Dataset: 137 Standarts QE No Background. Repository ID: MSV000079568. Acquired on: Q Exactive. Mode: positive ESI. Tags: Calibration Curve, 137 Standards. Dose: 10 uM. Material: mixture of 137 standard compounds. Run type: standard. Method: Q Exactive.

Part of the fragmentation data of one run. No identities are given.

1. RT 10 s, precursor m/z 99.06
(77.9995 159); (78.9992 45); (80.9456 83); (81.0704 137); (86.0040 53); (87.0046 667); (88.0047 999); (90.9482 93); (96.0101 34); (97.0099 306)

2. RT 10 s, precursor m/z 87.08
(77.9994 945); (78.0139 316); (85.0073 999); (87.0811 73)

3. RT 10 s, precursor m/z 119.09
(76.9988 27); (77.9339 26); (78.0140 62); (85.0073 261); (86.0040 60); (91.0547 718); (108.0169 72); (119.0905 999)

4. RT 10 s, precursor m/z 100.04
(75.9459 34); (76.9989 375); (78.9994 38); (79.0219 71); (82.0738 33); (83.0861 113); (86.0041 885); (88.0048 999); (89.0024 703); (95.0093 219); (97.0100 383); (98.0077 228)

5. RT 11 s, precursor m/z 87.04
(77.9993 999); (78.0140 168); (85.0074 842)

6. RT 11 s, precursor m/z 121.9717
(80.9456 831); (98.9560 220); (116.9664 999)

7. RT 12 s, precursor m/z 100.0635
(76.9989 255); (79.0177 37); (79.0222 30); (81.9455 147); (82.0737 116); (83.0860 468); (86.0041 751); (88.0047 999); (89.0024 529); (95.0092 249); (97.0099 411); (98.0076 235)

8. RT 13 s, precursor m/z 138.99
(79.9494 262); (97.9597 107); (114.9710 34); (115.9702 999); (116.9725 46); (121.0285 147)

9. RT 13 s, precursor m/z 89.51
(77.9993 250); (87.0045 999)

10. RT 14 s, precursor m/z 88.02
(76.9985 398); (79.0183 212); (79.0222 61); (85.0078 46); (86.0034 999); (88.0223 318)

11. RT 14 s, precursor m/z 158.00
(78.9976 141); (97.0079 261); (102.0917 102); (106.9922 877); (111.9689 62); (125.0026 999); (158.0028 53)

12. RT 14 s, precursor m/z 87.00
(77.9994 999); (79.9892 138); (85.0074 305)

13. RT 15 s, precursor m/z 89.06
(77.9993 220); (87.0045 999)

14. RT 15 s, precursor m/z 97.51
(76.9984 783); (79.0222 114); (79.0549 150); (79.9495 530); (86.0038 997); (86.0072 999); (90.9480 958); (95.0095 369)

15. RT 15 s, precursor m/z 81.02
(79.0182 13); (79.0548 126); (81.0176 999)

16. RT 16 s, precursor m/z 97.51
(76.9983 434); (78.9501 71); (79.0220 91); (79.0546 131); (79.9493 480); (86.0038 999); (86.0073 778); (88.9530 52); (90.9481 561); (95.0090 569); (95.0881 55)

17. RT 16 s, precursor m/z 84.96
(77.0556 7); (84.9602 999)

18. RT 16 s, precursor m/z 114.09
(79.0547 43); (90.9481 999); (91.0578 40); (96.0811 42); (108.9585 80); (114.0916 898)

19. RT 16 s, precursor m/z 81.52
(79.0185 344); (79.0548 999)

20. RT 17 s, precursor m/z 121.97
(80.9456 825); (98.9560 212); (116.9664 999)

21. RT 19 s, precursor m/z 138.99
(79.9494 287); (97.9598 107); (115.9703 999); (116.9725 35); (121.0286 142)

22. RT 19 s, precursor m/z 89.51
(77.9993 215); (87.0045 999)

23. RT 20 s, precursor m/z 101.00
(82.0116 30); (82.9424 73); (83.0497 999); (89.0022 100)

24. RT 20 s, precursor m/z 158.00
(78.9976 150); (97.0080 288); (102.0918 70); (106.9922 944); (111.9686 47); (125.0026 999); (158.0031 54)

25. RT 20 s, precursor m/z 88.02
(76.9988 459); (79.0183 359); (86.0033 999); (88.0220 620)

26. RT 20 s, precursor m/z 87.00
(77.9993 999)

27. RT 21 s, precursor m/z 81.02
(79.0183 6); (79.0547 141); (81.0175 999)

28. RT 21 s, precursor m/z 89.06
(77.9993 233); (86.0035 39); (87.0045 999)

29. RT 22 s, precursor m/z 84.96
(84.9602 999); (85.0289 106); (85.0652 111)

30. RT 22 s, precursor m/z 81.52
(79.0184 226); (79.0548 999)

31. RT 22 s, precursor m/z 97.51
(76.0245 50); (76.9983 448); (77.0026 83); (78.9503 109); (79.0213 68); (79.0547 80); (79.9493 399); (85.9244 52); (86.0040 999); (86.0074 383); (90.9482 534); (95.0093 346)

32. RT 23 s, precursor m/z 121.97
(80.9456 873); (98.9560 215); (116.9664 999)

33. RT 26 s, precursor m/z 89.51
(77.9993 243); (87.0045 999)

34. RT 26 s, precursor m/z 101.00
(82.0115 68); (82.9422 71); (83.0496 999); (89.0027 108); (98.0076 72); (101.0034 57)

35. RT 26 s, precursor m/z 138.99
(79.9494 296); (97.9598 111); (115.9702 999); (121.0285 139)

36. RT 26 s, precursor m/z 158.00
(78.9976 115); (97.0080 269); (102.0920 34); (106.9922 868); (111.9687 43); (125.0026 999)

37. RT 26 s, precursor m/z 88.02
(76.9985 384); (77.9886 51); (79.0183 339); (86.0034 999); (88.0226 322)

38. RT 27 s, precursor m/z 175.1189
(112.0871 48); (116.0708 478); (130.0975 172); (157.1082 45); (158.0923 200); (175.1189 999)

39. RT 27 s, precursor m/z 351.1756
(94.0655 29); (98.0604 198); (99.0445 26); (100.0760 171); (112.0759 31); (116.0708 119); (122.0602 57); (135.0915 58); (140.0705 110); (153.1021 98); (158.0808 52); (171.1126 27); (189.1232 151); (207.1338 186); (315.1547 220); (333.1653 839); (351.1757 999)

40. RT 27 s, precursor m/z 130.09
(78.9975 38); (84.0813 999); (88.9529 41); (97.0080 124); (120.0237 32); (130.0863 528)

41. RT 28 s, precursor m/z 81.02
(79.0184 10); (79.0548 161); (81.0175 999)

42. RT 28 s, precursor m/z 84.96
(84.9602 999); (85.0289 155); (85.0652 53); (85.0765 101); (85.0845 206)

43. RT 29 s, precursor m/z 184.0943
(107.0495 39); (125.0210 493); (135.0441 66); (166.0862 999); (184.0943 120)

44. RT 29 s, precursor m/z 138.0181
(76.9988 39); (86.0040 94); (87.0019 43); (99.0115 90); (100.0011 33); (107.0003 49); (108.0167 999); (108.9950 50); (116.0054 164); (117.0032 268); (131.0070 36); (138.0181 59)

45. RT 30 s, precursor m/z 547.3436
(179.0902 61); (197.1013 121); (205.0686 266); (365.1052 999); (367.1181 41); (373.1597 122); (404.4873 33)

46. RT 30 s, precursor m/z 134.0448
(88.0398 999); (116.0343 143); (134.0447 103)

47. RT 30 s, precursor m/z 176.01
(97.9948 46); (107.0002 351); (116.0055 999); (117.0741 65); (125.0106 91); (137.0017 51); (146.0069 109); (159.0959 31)

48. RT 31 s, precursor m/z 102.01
(84.0448 999); (102.0071 165)

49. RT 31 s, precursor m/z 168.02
(91.0546 38); (99.0114 53); (108.0168 506); (119.0492 59); (129.0128 91); (131.0070 62); (135.0678 44); (138.0181 578); (150.0913 999); (151.0073 36)

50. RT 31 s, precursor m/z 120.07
(79.0217 54); (84.0449 243); (102.0553 999)

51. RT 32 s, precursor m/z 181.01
(79.0217 156); (101.0035 999); (102.9993 910)

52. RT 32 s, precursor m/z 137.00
(76.9988 153); (79.0217 42); (86.0041 271); (91.0547 414); (95.0092 54); (97.9949 37); (107.0003 408); (108.9948 44); (116.0055 999); (119.0493 287); (125.0106 70)

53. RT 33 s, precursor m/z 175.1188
(112.0870 61); (115.0868 19); (116.0708 573); (130.0975 218); (157.1084 45); (158.0923 215); (175.1189 999)

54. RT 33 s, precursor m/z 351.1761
(94.0654 35); (98.0604 226); (100.0760 161); (112.0759 34); (116.0708 127); (122.0601 63); (135.0917 73); (140.0704 124); (153.1021 142); (158.0812 60); (171.1125 28); (189.1232 167); (207.1338 232); (302.1227 33); (315.1545 215); (333.1652 910); (351.1758 999)

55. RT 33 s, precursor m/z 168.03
(91.0546 46); (108.0167 310); (119.0492 63); (129.0128 61); (131.0069 39); (135.0678 52); (138.0180 332); (150.0912 999); (151.0071 61); (168.0337 630)

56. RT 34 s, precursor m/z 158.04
(79.0218 999); (80.0210 244); (80.0251 708); (107.0001 68); (116.0054 193)

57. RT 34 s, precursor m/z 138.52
(76.9990 96); (86.0041 225); (87.0019 167); (88.0005 82); (92.0581 257); (95.0093 43); (99.0115 94); (101.0058 89); (107.0004 108); (107.9980 325); (108.0167 999); (108.9961 138); (109.0161 223); (116.0055 369); (117.0032 828); (118.0018 434); (120.0525 201); (131.0071 122)

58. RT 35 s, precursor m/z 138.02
(76.9988 189); (77.9967 114); (79.0216 55); (86.0040 332); (87.0018 170); (92.0578 121); (95.0091 84); (99.9904 75); (107.0003 175); (107.9979 426); (108.0167 456); (108.9949 191); (109.9929 53); (116.0054 702); (117.0031 999); (120.0526 94); (125.0106 73); (126.0086 109)

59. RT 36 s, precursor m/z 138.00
(76.9988 174); (77.9967 65); (79.0217 53); (86.0040 334); (87.0019 138); (92.0580 104); (95.0091 87); (99.0115 55); (99.9900 79); (107.0002 259); (107.9980 354); (108.0167 547); (108.9950 286); (116.0054 690); (117.0032 999); (118.0003 61); (120.0526 95); (126.0083 87)

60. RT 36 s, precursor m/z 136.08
(91.0547 999); (109.0649 32); (116.0054 41); (118.0653 47); (119.0493 713)

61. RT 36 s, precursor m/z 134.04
(88.0398 999); (116.0344 138)

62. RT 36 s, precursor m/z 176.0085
(97.9948 37); (107.0002 344); (116.0054 999); (125.0105 89); (137.0014 54); (146.0068 123)

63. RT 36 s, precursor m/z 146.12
(87.0445 999); (116.0054 105); (146.1174 225)

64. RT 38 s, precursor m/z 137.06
(76.9988 147); (79.0217 40); (86.0040 265); (91.0546 61); (95.0091 43); (97.9948 46); (107.0002 463); (108.9950 44); (116.0054 999); (119.0492 48); (125.0105 51); (137.0595 72)

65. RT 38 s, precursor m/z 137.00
(76.9988 146); (79.0217 47); (86.0040 255); (91.0546 71); (95.0092 45); (97.9948 49); (107.0002 434); (108.9953 39); (116.0054 999); (119.0492 52); (125.0105 62)

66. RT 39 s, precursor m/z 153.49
(79.0218 251); (91.0546 81); (109.0110 31); (119.0492 73); (123.0083 64); (137.0596 999); (150.9509 154)

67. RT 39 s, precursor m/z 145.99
(79.0218 52); (87.0445 999); (107.0003 92); (116.0054 208); (124.9898 41)

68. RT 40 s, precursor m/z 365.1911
(98.0604 148); (100.0760 91); (116.0707 85); (122.0601 40); (135.0915 42); (140.0704 88); (153.1020 68); (158.0810 39); (189.1231 118); (207.1336 39); (315.1545 122); (333.1652 999); (365.1911 96)

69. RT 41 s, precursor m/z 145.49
(78.0139 67); (79.0217 941); (81.0175 42); (86.0040 37); (87.0445 919); (90.9480 59); (97.9948 35); (105.9810 81); (107.0002 269); (114.9863 999); (115.9840 92); (116.0053 377); (116.9093 87); (123.9915 536); (124.9897 70); (134.9196 534)

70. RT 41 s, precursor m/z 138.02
(76.9988 174); (77.9967 76); (79.0218 43); (86.0041 317); (87.0019 155); (91.0544 45); (92.0580 234); (95.0093 72); (99.9900 51); (107.0002 200); (107.9980 365); (108.0167 307); (108.9949 176); (109.9929 50); (116.0054 548); (117.0032 999); (120.0526 216); (126.0084 83)

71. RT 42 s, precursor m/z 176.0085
(86.0040 30); (97.9946 43); (107.0002 360); (116.0054 999); (125.0106 88); (137.0015 55); (146.0068 119)

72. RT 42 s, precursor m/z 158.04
(79.0218 999); (80.0210 239); (80.0252 687); (107.0004 33); (116.0053 105)

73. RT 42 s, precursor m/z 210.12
(86.0969 999); (132.1019 623)

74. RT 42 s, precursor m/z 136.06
(91.0547 452); (107.0495 14); (118.0652 21); (119.0493 288); (136.0617 999)
